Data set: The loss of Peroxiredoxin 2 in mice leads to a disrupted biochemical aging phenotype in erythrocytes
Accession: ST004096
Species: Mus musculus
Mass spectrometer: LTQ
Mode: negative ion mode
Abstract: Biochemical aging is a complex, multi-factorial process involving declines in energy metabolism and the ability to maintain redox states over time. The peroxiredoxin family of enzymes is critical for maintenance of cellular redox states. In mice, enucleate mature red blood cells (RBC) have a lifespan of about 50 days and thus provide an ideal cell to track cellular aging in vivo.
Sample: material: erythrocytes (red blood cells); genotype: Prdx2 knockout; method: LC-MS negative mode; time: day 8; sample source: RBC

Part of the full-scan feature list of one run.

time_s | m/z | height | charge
276 | 400.9 | 3.0e3 | -
276 | 362.9 | 1.7e3 | -
276 | 500.3 | 1.5e3 | -
276 | 385.9 | 1.3e3 | -
276 | 479.7 | 1.2e3 | -
276 | 531.5 | 9.8e2 | -
276 | 476.3 | 2.8e3 | -
276 | 416.2 | 2.1e3 | -
276 | 335.9 | 1.9e3 | -
276 | 673.1 | 1.6e3 | -
276 | 520.5 | 1.6e3 | -
276 | 498.5 | 1.4e3 | -
276 | 373.4 | 1.3e3 | -
276 | 495.7 | 1.1e3 | -
276 | 504.3 | 1.0e3 | -
276 | 345.8 | 9.3e2 | -
277 | 674.1 | 2.0e3 | -
277 | 477.4 | 1.7e3 | -
277 | 448.5 | 1.3e3 | -
277 | 506.4 | 1.3e3 | -
277 | 508.0 | 1.0e3 | -
277 | 522.2 | 9.6e2 | -
277 | 262.2 | 3.1e3 | -
277 | 264.2 | 1.8e3 | -
277 | 378.6 | 1.3e3 | -
277 | 375.8 | 1.2e3 | -
277 | 594.2 | 1.2e3 | -
277 | 560.9 | 1.1e3 | -
277 | 516.5 | 1.1e3 | -
277 | 540.2 | 1.1e3 | -
277 | 451.1 | 1.0e3 | -
278 | 372.9 | 1.9e3 | -
278 | 481.4 | 1.2e3 | -
278 | 415.6 | 9.9e2 | -
278 | 328.4 | 2.8e3 | -
278 | 246.2 | 2.0e3 | -
278 | 327.3 | 1.9e3 | -
278 | 471.7 | 1.5e3 | -
278 | 365.3 | 1.4e3 | -
278 | 478.3 | 1.3e3 | -
278 | 431.8 | 1.2e3 | -
278 | 235.1 | 1.2e3 | -
278 | 272.2 | 1.2e3 | -
278 | 860.9 | 1.2e3 | -
278 | 349.0 | 1.0e3 | -
278 | 612.7 | 9.7e2 | -
279 | 858.9 | 2.5e3 | -
279 | 461.7 | 1.3e3 | -
279 | 566.7 | 1.2e3 | -
279 | 340.6 | 1.2e3 | -
279 | 374.5 | 1.1e3 | -
279 | 376.9 | 6.6e3 | -
279 | 398.7 | 2.2e3 | -
279 | 321.3 | 1.7e3 | -
279 | 344.9 | 1.5e3 | -
279 | 386.5 | 1.4e3 | -
279 | 393.0 | 1.4e3 | -
279 | 287.3 | 1.3e3 | -
279 | 482.6 | 1.3e3 | -
279 | 218.2 | 1.2e3 | -
279 | 443.8 | 1.2e3 | -
279 | 631.9 | 1.2e3 | -
279 | 541.5 | 1.1e3 | -
279 | 408.7 | 9.4e2 | -
279 | 519.3 | 9.4e2 | -
280 | 266.4 | 5.7e3 | -
280 | 265.2 | 2.5e3 | -
280 | 156.3 | 2.3e3 | -
280 | 386.8 | 2.3e3 | -
280 | 586.5 | 2.0e3 | -
280 | 460.8 | 2.0e3 | -
280 | 492.2 | 1.5e3 | -
280 | 673.3 | 1.2e3 | -
280 | 343.9 | 1.2e3 | -
280 | 588.3 | 1.1e3 | -
280 | 659.6 | 9.8e2 | 1
280 | 583.8 | 9.6e2 | -
280 | 358.7 | 9.5e2 | -
280 | 465.2 | 9.4e2 | -
280 | 308.9 | 1.5e3 | -
280 | 350.9 | 1.5e3 | -
280 | 352.1 | 1.3e3 | -
280 | 462.0 | 1.3e3 | -
280 | 472.7 | 1.3e3 | -
280 | 335.3 | 1.3e3 | -
280 | 419.6 | 1.1e3 | -
280 | 371.3 | 1.1e3 | -
280 | 467.7 | 1.0e3 | -
280 | 409.7 | 9.8e2 | -
280 | 510.0 | 9.7e2 | -
281 | 522.6 | 1.6e3 | -
281 | 389.7 | 1.0e3 | -
281 | 650.4 | 9.7e2 | -
281 | 481.8 | 1.4e3 | -
281 | 615.3 | 1.3e3 | -
281 | 542.5 | 1.2e3 | -
281 | 351.4 | 1.2e3 | -
281 | 564.1 | 1.2e3 | -
281 | 478.6 | 1.2e3 | -
281 | 447.6 | 1.1e3 | -
